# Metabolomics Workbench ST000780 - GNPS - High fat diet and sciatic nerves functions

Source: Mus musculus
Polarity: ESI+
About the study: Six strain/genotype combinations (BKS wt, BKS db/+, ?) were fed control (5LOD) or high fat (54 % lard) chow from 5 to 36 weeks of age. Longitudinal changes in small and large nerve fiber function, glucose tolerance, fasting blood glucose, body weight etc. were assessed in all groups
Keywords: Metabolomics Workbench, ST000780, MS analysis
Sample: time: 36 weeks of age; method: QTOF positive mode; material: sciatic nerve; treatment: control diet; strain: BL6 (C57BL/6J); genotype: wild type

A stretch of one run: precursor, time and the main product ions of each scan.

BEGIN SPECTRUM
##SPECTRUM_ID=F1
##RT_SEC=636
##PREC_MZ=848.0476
peak_mz    INTENSITY
=====================
184.073    18
547.462    14
548.471    33
549.485    26
550.492    31
573.483    14
574.488    44
575.500    59
576.507    100
789.629    17
END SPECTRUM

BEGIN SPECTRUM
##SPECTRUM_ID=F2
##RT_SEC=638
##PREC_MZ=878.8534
peak_mz    INTENSITY
=====================
576.504    9
577.514    56
578.517    100
579.520    99
603.531    29
604.534    76
605.536    83
606.551    5
607.553    7
861.776    13
END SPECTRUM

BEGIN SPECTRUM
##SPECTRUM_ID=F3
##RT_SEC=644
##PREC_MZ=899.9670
peak_mz    INTENSITY
=====================
184.074    30
577.512    27
591.527    28
599.502    35
600.505    79
601.515    59
602.519    100
603.531    42
617.546    27
882.762    55
END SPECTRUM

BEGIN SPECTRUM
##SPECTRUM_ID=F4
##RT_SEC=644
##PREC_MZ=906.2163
peak_mz    INTENSITY
=====================
602.519    4
603.528    19
604.534    57
605.538    100
606.542    83
607.550    11
608.557    6
888.789    9
END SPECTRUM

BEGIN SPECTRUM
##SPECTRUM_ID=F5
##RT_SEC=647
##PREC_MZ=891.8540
peak_mz    INTENSITY
=====================
576.504    16
577.516    28
578.519    47
590.519    19
591.530    72
592.533    100
603.531    39
604.534    67
617.546    28
618.550    55
END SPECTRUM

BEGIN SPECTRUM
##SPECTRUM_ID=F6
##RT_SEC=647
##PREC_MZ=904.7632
peak_mz    INTENSITY
=====================
265.252    5
577.514    45
602.518    9
603.528    75
604.533    62
605.541    100
606.555    9
607.552    10
631.560    46
887.796    17
END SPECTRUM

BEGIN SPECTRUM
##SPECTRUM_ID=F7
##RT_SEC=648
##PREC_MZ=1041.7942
peak_mz    INTENSITY
=====================
116.967    6
195.036    81
846.685    10
847.679    14
847.710    8
883.770    29
883.824    5
959.806    12
983.818    6
1041.782   100
END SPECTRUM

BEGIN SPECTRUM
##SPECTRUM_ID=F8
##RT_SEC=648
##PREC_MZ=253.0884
peak_mz    INTENSITY
=====================
59.064     48
116.969    76
134.979    6
195.036    100
253.091    9
END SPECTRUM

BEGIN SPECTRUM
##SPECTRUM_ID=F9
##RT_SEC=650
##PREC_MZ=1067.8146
peak_mz    INTENSITY
=====================
184.073    8
195.035    14
872.699    13
873.708    100
909.781    8
END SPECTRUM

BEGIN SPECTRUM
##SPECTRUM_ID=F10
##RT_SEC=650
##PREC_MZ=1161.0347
peak_mz    INTENSITY
=====================
264.267    3
612.603    3
630.611    14
632.628    2
648.625    4
792.664    3
1143.015   55
1161.027   100
END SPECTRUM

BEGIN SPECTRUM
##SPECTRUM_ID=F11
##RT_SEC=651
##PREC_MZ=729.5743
peak_mz    INTENSITY
=====================
292.299    3
293.304    4
339.289    98
340.292    100
390.276    48
391.280    44
711.556    5
END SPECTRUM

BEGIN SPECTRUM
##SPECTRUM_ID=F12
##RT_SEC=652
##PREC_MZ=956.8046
peak_mz    INTENSITY
=====================
184.073    5
575.502    4
601.517    51
603.532    21
629.548    61
631.562    24
657.579    100
659.595    62
685.606    9
939.831    27
END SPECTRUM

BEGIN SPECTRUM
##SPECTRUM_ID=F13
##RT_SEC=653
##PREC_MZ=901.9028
peak_mz    INTENSITY
=====================
184.074    33
185.078    4
579.529    9
601.517    50
602.522    100
603.532    25
604.535    49
884.770    14
END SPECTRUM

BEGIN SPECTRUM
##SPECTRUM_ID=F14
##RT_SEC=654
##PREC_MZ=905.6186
peak_mz    INTENSITY
=====================
577.517    25
578.519    35
603.530    72
604.534    80
605.545    96
606.548    100
608.564    14
631.564    22
632.566    40
888.805    16
END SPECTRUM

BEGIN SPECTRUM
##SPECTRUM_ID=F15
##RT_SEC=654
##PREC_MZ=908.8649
peak_mz    INTENSITY
=====================
59.063     19
578.522    11
604.537    23
605.540    52
606.547    88
607.552    99
608.559    100
609.563    60
634.576    14
635.580    10
END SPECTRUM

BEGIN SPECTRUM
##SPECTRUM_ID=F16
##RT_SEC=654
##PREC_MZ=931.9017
peak_mz    INTENSITY
=====================
601.518    13
602.520    22
603.531    59
604.533    77
630.551    20
631.561    76
632.564    100
633.585    16
634.583    30
914.820    29
END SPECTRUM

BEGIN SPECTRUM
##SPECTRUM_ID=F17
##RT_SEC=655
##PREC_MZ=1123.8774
peak_mz    INTENSITY
=====================
195.036    15
237.083    100
867.816    3
928.746    4
929.770    35
1123.882   20
END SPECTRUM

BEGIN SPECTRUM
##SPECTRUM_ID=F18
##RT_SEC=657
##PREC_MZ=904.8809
peak_mz    INTENSITY
=====================
265.253    6
575.501    12
577.515    37
603.528    83
604.541    6
605.543    100
607.558    17
631.561    40
633.578    7
887.800    13
END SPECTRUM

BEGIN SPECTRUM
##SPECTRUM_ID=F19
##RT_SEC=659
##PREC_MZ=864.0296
peak_mz    INTENSITY
=====================
563.537    51
564.541    100
566.555    5
577.514    7
578.519    12
589.553    21
590.556    50
592.572    11
604.535    9
846.793    21
END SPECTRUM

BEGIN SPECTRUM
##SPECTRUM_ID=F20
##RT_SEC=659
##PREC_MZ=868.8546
peak_mz    INTENSITY
=====================
579.532    38
580.534    100
581.537    100
END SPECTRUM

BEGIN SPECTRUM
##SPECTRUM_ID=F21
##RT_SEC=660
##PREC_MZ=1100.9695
peak_mz    INTENSITY
=====================
547.469    10
549.483    11
573.483    16
575.500    17
577.515    8
801.684    11
827.705    21
829.720    17
1083.945   4
1100.969   100
END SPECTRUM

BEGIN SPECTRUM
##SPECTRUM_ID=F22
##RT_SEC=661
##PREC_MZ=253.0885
peak_mz    INTENSITY
=====================
59.064     48
116.969    83
134.979    7
195.037    100
253.090    9
END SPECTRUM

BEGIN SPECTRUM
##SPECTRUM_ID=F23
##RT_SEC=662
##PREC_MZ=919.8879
peak_mz    INTENSITY
=====================
576.502    8
603.532    28
604.536    51
605.546    10
606.549    19
617.548    10
618.549    23
619.563    50
620.566    100
646.582    10
END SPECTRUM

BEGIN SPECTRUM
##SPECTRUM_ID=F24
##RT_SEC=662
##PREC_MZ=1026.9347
peak_mz    INTENSITY
=====================
100.114    6
116.968    2
195.037    29
196.040    5
659.590    3
790.867    23
790.905    6
832.680    6
956.801    10
1026.936   100
END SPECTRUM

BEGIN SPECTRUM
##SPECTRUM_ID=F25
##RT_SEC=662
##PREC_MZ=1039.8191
peak_mz    INTENSITY
=====================
184.073    11
195.036    49
844.675    13
845.675    100
881.745    4
938.801    3
981.759    3
1039.813   64
END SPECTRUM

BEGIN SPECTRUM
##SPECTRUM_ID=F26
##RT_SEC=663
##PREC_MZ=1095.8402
peak_mz    INTENSITY
=====================
184.071    6
195.036    39
237.085    3
900.734    12
900.749    4
901.739    100
911.803    5
937.805    13
1030.848   6
1095.843   36
END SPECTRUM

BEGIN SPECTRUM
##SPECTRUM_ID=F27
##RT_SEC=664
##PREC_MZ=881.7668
peak_mz    INTENSITY
=====================
551.499    5
552.504    8
579.531    62
580.534    100
607.562    36
608.566    73
END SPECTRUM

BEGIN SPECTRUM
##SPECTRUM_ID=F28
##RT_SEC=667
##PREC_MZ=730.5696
peak_mz    INTENSITY
=====================
294.315    5
339.288    100
392.291    55
712.560    4
730.568    94
END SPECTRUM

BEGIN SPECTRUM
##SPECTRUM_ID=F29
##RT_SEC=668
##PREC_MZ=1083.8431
peak_mz    INTENSITY
=====================
116.967    4
195.036    83
1083.833   100
END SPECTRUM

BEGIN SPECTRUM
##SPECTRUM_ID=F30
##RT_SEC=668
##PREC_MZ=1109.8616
peak_mz    INTENSITY
=====================
116.968    5
195.036    100
873.712    5
1109.860   67
END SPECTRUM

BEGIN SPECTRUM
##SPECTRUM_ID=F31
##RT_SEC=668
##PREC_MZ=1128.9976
peak_mz    INTENSITY
=====================
549.485    7
575.500    29
577.515    17
601.516    12
603.530    11
829.721    22
855.737    22
857.751    15
1111.976   8
1129.001   100
END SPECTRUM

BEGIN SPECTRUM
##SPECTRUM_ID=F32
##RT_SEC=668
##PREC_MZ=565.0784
peak_mz    INTENSITY
=====================
116.968    3
195.036    27
268.950    4
310.995    5
329.006    15
353.044    3
371.054    100
565.083    7
END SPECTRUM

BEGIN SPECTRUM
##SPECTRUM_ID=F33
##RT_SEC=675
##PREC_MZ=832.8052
peak_mz    INTENSITY
=====================
184.072    2
533.527    22
535.540    60
559.544    35
561.557    29
589.587    3
691.638    3
717.677    5
815.778    5
832.805    100
END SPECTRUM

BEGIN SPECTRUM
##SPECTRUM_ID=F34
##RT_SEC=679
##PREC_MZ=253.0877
peak_mz    INTENSITY
=====================
59.064     48
114.953    3
116.969    80
134.979    7
195.037    100
253.091    10
END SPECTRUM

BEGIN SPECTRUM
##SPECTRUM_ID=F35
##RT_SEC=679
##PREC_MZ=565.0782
peak_mz    INTENSITY
=====================
116.969    3
195.037    28
310.996    5
329.006    14
353.046    4
371.054    100
565.078    7
END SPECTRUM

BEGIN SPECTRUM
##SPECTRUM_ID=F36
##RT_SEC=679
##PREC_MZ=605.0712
peak_mz    INTENSITY
=====================
217.018    100
411.046    91
605.076    10
END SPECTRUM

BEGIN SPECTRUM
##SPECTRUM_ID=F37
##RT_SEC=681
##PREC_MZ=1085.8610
peak_mz    INTENSITY
=====================
116.969    4
195.036    80
913.814    4
1069.027   3
1085.856   100
END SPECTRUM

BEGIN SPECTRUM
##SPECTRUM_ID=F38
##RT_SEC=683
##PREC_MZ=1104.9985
peak_mz    INTENSITY
=====================
547.471    1
549.486    14
551.500    17
575.500    19
577.516    23
805.717    2
831.740    17
910.781    5
1087.979   5
1105.000   100
END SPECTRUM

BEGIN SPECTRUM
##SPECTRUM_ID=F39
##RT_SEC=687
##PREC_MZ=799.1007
peak_mz    INTENSITY
=====================
217.018    63
393.035    3
411.046    100
587.061    4
605.073    32
799.096    20
END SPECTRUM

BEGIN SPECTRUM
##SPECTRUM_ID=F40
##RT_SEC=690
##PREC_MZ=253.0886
peak_mz    INTENSITY
=====================
59.063     49
88.938     3
116.969    77
134.978    7
195.036    100
253.090    12
END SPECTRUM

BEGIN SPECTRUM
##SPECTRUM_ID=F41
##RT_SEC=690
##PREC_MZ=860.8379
peak_mz    INTENSITY
=====================
533.524    9
559.541    2
561.478    2
561.555    49
563.573    16
575.501    4
587.573    9
589.589    38
675.628    11
860.837    100
END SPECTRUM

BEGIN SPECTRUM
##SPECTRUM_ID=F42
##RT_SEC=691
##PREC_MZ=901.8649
peak_mz    INTENSITY
=====================
184.072    15
601.515    49
602.518    100
603.527    26
604.535    44
881.765    4
884.769    16
898.869    3
END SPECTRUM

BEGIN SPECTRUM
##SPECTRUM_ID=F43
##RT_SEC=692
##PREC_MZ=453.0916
peak_mz    INTENSITY
=====================
217.018    35
259.065    100
453.095    24
END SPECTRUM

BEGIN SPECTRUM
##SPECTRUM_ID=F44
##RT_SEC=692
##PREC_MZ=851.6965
peak_mz    INTENSITY
=====================
550.481    1
551.499    8
552.504    14
577.515    16
578.517    36
579.529    2
580.529    1
851.704    100
END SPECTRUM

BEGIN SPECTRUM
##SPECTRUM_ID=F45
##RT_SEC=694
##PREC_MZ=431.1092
peak_mz    INTENSITY
=====================
116.968    16
134.979    4
195.036    76
237.083    100
431.112    6
END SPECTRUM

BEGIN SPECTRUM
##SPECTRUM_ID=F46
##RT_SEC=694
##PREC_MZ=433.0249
peak_mz    INTENSITY
=====================
116.972    12
195.038    45
196.040    20
197.043    15
217.017    19
237.082    19
238.086    20
239.001    100
239.090    40
268.989    10
END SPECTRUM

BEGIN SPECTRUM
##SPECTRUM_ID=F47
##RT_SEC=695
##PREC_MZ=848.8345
peak_mz    INTENSITY
=====================
533.525    7
549.485    74
549.556    18
551.498    15
575.501    100
575.570    17
576.503    6
577.514    72
577.587    30
603.531    8
END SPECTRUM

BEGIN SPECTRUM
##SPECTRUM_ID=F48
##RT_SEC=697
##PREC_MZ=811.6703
peak_mz    INTENSITY
=====================
184.073    24
264.269    3
606.551    2
628.535    12
628.591    5
631.621    7
752.524    21
752.596    2
793.678    19
811.664    100
END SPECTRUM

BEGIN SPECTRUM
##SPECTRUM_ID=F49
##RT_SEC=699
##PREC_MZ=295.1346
peak_mz    INTENSITY
=====================
116.969    60
134.979    7
195.036    100
196.041    6
237.084    95
END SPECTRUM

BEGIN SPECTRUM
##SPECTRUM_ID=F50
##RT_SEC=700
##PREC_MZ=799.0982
peak_mz    INTENSITY
=====================
217.018    57
393.034    3
411.045    100
587.062    3
605.073    32
799.100    16
END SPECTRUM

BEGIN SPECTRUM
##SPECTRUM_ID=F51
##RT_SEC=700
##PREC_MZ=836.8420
peak_mz    INTENSITY
=====================
507.520    7
521.531    6
535.542    11
549.559    7
563.571    94
577.588    17
591.604    8
653.601    9
777.590    19
836.830    100
END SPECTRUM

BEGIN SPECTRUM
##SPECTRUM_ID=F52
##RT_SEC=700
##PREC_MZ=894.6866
peak_mz    INTENSITY
=====================
146.981    1
607.569    1
689.638    2
709.616    1
711.622    6
750.549    1
809.656    1
835.609    11
836.662    1
894.687    100
END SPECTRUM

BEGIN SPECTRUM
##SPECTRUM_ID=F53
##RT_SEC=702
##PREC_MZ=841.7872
peak_mz    INTENSITY
=====================
184.073    4
217.018    1
453.089    1
454.099    1
656.571    1
764.507    1
782.567    1
783.564    2
810.583    1
841.789    100
END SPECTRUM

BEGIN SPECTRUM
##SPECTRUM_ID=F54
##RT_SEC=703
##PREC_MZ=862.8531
peak_mz    INTENSITY
=====================
519.510    4
533.525    18
535.540    5
547.541    4
561.559    5
563.573    31
575.572    5
589.588    32
591.604    58
862.853    100
END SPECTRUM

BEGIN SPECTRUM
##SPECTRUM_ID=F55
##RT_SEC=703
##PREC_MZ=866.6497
peak_mz    INTENSITY
=====================
146.983    1
184.073    1
579.532    11
661.616    2
681.579    1
683.588    6
784.585    1
807.587    9
822.539    1
866.653    100
END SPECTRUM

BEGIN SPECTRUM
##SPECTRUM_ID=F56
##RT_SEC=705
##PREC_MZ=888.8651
peak_mz    INTENSITY
=====================
533.526    10
547.541    4
561.558    8
589.514    5
589.588    44
591.603    5
617.618    53
703.657    6
871.845    5
888.864    100
END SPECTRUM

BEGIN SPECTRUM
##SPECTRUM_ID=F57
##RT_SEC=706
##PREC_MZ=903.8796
peak_mz    INTENSITY
=====================
602.516    4
603.531    49
604.535    100
606.550    4
845.676    3
886.787    6
END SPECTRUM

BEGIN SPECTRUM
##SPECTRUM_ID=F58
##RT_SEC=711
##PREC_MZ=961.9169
peak_mz    INTENSITY
=====================
59.063     6
689.647    7
754.545    5
837.710    2
857.635    4
874.652    3
879.738    61
903.753    4
944.815    4
961.918    100
END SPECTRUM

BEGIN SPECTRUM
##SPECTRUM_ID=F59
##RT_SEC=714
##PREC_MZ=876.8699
peak_mz    INTENSITY
=====================
533.527    8
547.543    5
575.500    6
576.500    10
577.516    100
577.586    9
603.531    59
605.542    5
605.620    27
691.648    8
END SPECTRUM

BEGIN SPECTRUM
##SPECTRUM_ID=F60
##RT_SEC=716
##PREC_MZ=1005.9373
peak_mz    INTENSITY
=====================
59.063     5
617.998    5
811.594    11
811.660    5
920.693    7
923.724    12
923.837    3
946.703    5
995.901    6
1005.946   100
END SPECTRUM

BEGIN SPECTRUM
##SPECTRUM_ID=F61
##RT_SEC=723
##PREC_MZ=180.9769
peak_mz    INTENSITY
=====================
61.068     14
98.976     100
120.968    24
122.944    11
122.978    27
138.971    22
139.968    35
140.001    18
140.994    11
180.979    61
END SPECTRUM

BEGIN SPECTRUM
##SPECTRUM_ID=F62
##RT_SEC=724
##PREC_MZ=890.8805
peak_mz    INTENSITY
=====================
533.528    7
547.543    12
561.558    15
575.573    5
591.603    30
603.606    4
605.622    6
617.621    11
619.636    37
890.884    100
END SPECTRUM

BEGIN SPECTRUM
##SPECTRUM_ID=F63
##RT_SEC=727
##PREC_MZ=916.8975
peak_mz    INTENSITY
=====================
59.063     17
561.557    12
573.559    8
589.588    7
617.547    9
617.620    32
645.650    35
829.566    6
858.692    9
916.894    100
END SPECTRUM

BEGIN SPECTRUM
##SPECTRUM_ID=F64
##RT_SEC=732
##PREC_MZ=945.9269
peak_mz    INTENSITY
=====================
59.063     14
88.077     2
184.073    1
661.604    1
838.679    1
846.676    1
887.723    4
945.922    100
END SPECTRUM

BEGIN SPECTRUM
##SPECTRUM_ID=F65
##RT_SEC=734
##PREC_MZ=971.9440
peak_mz    INTENSITY
=====================
59.062     7
184.073    5
814.724    3
825.561    4
846.521    5
872.704    33
876.576    6
906.637    4
911.647    7
971.937    100
END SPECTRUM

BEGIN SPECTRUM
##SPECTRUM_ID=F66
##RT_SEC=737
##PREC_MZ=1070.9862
peak_mz    INTENSITY
=====================
547.468    2
575.500    13
603.532    7
771.718    25
773.732    3
797.735    3
799.747    17
1053.971   3
1070.998   100
END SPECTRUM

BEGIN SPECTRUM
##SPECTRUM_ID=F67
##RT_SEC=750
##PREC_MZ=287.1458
peak_mz    INTENSITY
=====================
59.064     44
113.060    67
116.968    100
194.997    53
226.974    35
228.081    37
245.152    37
252.207    39
270.213    59
270.279    62
END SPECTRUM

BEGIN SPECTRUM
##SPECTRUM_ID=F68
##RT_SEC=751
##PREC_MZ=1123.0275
peak_mz    INTENSITY
=====================
599.499    12
823.753    4
825.763    18
827.779    3
1106.003   10
1123.024   100
END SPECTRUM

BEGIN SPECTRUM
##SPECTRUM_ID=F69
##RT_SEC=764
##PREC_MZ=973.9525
peak_mz    INTENSITY
=====================
59.062     3
184.073    3
576.575    3
674.670    3
689.642    9
826.564    2
874.640    6
874.731    3
913.599    3
973.960    100
END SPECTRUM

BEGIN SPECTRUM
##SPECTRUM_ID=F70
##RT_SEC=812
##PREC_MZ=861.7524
peak_mz    INTENSITY
=====================
59.062     6
184.073    2
589.506    3
605.296    2
675.627    6
676.628    46
746.708    2
801.516    2
844.754    2
861.757    100
END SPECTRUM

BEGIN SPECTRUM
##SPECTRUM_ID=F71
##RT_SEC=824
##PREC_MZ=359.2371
peak_mz    INTENSITY
=====================
59.064     1
217.018    9
227.057    1
238.999    12
267.268    1
298.949    2
299.014    6
341.305    6
342.095    20
359.240    100
END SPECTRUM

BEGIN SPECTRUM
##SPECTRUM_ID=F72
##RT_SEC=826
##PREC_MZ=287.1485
peak_mz    INTENSITY
=====================
59.063     18
113.060    48
116.968    49
146.913    17
227.020    16
227.048    24
252.971    20
270.214    29
270.283    23
287.149    100
END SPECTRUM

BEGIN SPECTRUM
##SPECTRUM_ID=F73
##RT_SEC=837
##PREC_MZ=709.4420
peak_mz    INTENSITY
=====================
133.087    5
411.042    6
455.014    11
587.055    6
605.062    7
605.078    7
611.476    9
649.122    8
700.931    12
709.444    100
END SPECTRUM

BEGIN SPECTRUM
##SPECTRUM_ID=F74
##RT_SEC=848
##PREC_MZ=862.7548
peak_mz    INTENSITY
=====================
59.063     19
563.500    61
575.500    18
577.518    19
589.517    28
591.528    19
603.529    23
677.636    100
689.641    25
775.520    55
END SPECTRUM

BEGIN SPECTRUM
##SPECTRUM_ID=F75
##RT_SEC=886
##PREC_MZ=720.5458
peak_mz    INTENSITY
=====================
184.075    4
605.546    100
703.514    5
720.553    31
END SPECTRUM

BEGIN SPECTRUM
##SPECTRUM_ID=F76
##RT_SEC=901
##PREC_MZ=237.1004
peak_mz    INTENSITY
=====================
88.938     6
114.953    5
116.969    100
134.979    8
195.036    66
END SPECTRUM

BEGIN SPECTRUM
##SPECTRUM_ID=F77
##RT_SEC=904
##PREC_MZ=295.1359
peak_mz    INTENSITY
=====================
116.968    60
134.978    7
195.036    100
196.040    5
237.083    99
295.136    4
END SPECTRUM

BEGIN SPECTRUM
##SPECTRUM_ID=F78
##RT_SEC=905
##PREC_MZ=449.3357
peak_mz    INTENSITY
=====================
59.063     94
116.968    7
195.036    26
196.038    9
197.042    7
253.091    7
255.093    8
388.992    7
414.350    8
449.336    100
END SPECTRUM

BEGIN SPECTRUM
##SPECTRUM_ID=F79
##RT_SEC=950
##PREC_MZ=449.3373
peak_mz    INTENSITY
=====================
59.063     100
195.036    37
197.041    8
232.982    8
254.091    8
255.095    11
360.979    8
361.031    11
388.960    13
449.335    99
END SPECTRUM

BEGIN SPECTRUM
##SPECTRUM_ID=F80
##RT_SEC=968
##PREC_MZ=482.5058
peak_mz    INTENSITY
=====================
72.082     1
195.037    3
283.173    2
383.329    1
394.402    37
411.429    3
441.297    5
465.377    3
465.475    21
482.503    100
END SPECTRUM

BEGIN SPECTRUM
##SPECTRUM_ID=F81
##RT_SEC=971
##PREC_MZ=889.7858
peak_mz    INTENSITY
=====================
59.063     7
590.515    2
690.652    2
704.660    11
742.483    2
782.562    2
802.540    2
829.570    2
853.575    2
889.790    100
END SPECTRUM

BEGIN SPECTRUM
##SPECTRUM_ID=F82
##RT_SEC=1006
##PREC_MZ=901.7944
peak_mz    INTENSITY
=====================
184.073    19
599.497    4
601.517    46
602.518    100
603.533    20
604.533    44
716.656    12
783.552    3
866.739    3
884.770    17
END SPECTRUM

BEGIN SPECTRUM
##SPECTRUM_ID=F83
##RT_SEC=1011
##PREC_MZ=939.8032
peak_mz    INTENSITY
=====================
59.062     6
745.590    3
772.545    3
775.665    1
817.818    1
854.730    4
879.512    7
881.727    3
922.469    1
939.805    100
END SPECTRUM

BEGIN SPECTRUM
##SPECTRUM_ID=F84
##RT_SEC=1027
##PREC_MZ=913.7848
peak_mz    INTENSITY
=====================
59.063     6
544.312    6
631.350    5
719.441    4
825.563    3
826.565    19
850.486    7
853.520    4
853.568    4
913.788    100
END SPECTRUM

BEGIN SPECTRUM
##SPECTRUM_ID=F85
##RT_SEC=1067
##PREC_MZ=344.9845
peak_mz    INTENSITY
=====================
104.993    25
180.980    6
181.015    23
199.025    4
225.007    3
241.071    4
262.981    100
263.015    5
328.080    8
344.984    71
END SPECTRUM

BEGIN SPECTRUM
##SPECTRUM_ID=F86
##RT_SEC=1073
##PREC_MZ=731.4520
peak_mz    INTENSITY
=====================
89.061     2
133.086    5
177.111    3
184.073    3
221.139    3
339.291    2
340.290    2
590.558    2
722.942    11
731.456    100
END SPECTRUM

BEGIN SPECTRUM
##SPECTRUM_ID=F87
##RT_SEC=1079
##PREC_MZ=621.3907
peak_mz    INTENSITY
=====================
89.061     6
133.086    10
155.101    2
177.113    6
199.125    2
221.138    3
265.156    5
604.378    3
612.878    26
621.392    100
END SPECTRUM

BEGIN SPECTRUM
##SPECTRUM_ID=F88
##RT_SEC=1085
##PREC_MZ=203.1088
peak_mz    INTENSITY
=====================
82.999     92
101.009    100
111.004    9
125.075    17
143.019    31
143.055    47
155.089    8
161.067    13
185.090    12
203.111    32
END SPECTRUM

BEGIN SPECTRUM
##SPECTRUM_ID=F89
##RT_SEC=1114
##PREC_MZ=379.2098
peak_mz    INTENSITY
=====================
154.933    10
172.943    9
196.943    11
214.953    100
216.954    7
256.964    22
256.999    12
257.969    7
258.940    7
258.964    31
END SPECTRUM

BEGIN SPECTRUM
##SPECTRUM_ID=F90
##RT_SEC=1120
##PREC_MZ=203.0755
peak_mz    INTENSITY
=====================
82.999     100
101.009    95
111.004    12
125.071    15
143.020    43
143.055    74
155.082    8
161.065    8
167.081    11
203.075    13
END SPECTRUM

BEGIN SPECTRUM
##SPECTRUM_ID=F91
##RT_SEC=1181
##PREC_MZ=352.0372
peak_mz    INTENSITY
=====================
146.874    19
148.888    20
195.038    3
232.982    100
250.993    14
274.940    4
293.002    65
311.014    7
352.042    15
END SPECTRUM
